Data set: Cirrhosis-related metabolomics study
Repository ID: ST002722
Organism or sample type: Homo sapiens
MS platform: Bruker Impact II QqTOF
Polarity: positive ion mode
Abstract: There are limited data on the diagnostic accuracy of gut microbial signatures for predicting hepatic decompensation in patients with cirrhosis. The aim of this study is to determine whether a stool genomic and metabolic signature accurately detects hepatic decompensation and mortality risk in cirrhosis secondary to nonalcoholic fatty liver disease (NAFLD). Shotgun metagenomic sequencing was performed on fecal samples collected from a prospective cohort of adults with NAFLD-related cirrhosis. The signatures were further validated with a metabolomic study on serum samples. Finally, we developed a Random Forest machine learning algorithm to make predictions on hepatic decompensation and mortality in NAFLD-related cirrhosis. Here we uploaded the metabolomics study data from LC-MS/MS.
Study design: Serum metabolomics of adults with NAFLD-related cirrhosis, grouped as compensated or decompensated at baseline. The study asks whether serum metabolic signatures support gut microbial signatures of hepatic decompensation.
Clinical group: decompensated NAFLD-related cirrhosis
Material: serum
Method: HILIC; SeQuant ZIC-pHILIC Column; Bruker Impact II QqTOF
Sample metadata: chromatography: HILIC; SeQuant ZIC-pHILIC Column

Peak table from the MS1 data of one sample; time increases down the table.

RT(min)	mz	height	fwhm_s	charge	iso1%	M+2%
2.57	876.573	2.5e3	68	-	-	-
2.57	101.064	2.0e3	21	-	-	-
2.57	459.268	1.9e3	39	-	-	-
2.57	721.917	1.6e3	68	-	-	-
2.57	722.463	1.5e3	12	-	-	-
2.57	861.602	1.3e3	33	-	-	-
2.62	103.080	2.0e3	24	-	-	-
2.62	742.134	1.8e3	57	-	-	-
2.62	137.101	1.5e3	21	-	-	-
2.62	713.508	1.5e3	121	-	-	-
2.62	213.119	1.3e3	15	-	-	-
2.62	695.699	1.2e3	47	-	-	-
2.62	872.365	1.2e3	27	-	-	-
2.67	319.218	2.6e3	12	-	-	-
2.67	387.210	2.5e3	12	-	-	-
2.67	195.094	2.2e3	12	-	-	-
2.67	436.261	2.2e3	12	-	-	-
2.67	906.615	2.1e3	101	-	-	-
2.67	868.617	1.9e3	51	-	-	-
2.67	741.529	1.9e3	24	-	-	-
2.67	474.298	1.7e3	18	-	-	-
2.67	853.577	1.6e3	24	-	-	-
2.67	814.577	1.6e3	38	-	-	-
2.67	736.323	1.5e3	42	-	-	-
2.67	832.091	1.3e3	15	-	-	-
2.67	828.838	1.3e3	50	-	-	-
2.67	738.021	1.3e3	65	-	-	-
2.67	792.312	1.2e3	41	-	-	-
2.72	401.225	2.1e3	18	-	-	-
2.72	595.503	1.4e3	59	-	-	-
2.72	471.185	1.2e3	65	-	-	-
2.72	780.359	1.2e3	18	-	-	-
2.72	701.902	1.0e3	59	-	-	-
2.72	686.893	9.2e2	53	-	-	-
2.76	361.231	2.4e3	12	-	-	-
2.76	342.220	2.1e3	15	-	-	-
2.76	215.182	2.1e3	18	-	-	-
2.76	608.140	1.7e3	35	-	-	-
2.76	701.306	1.6e3	39	-	-	-
2.76	742.532	1.6e3	35	-	-	-
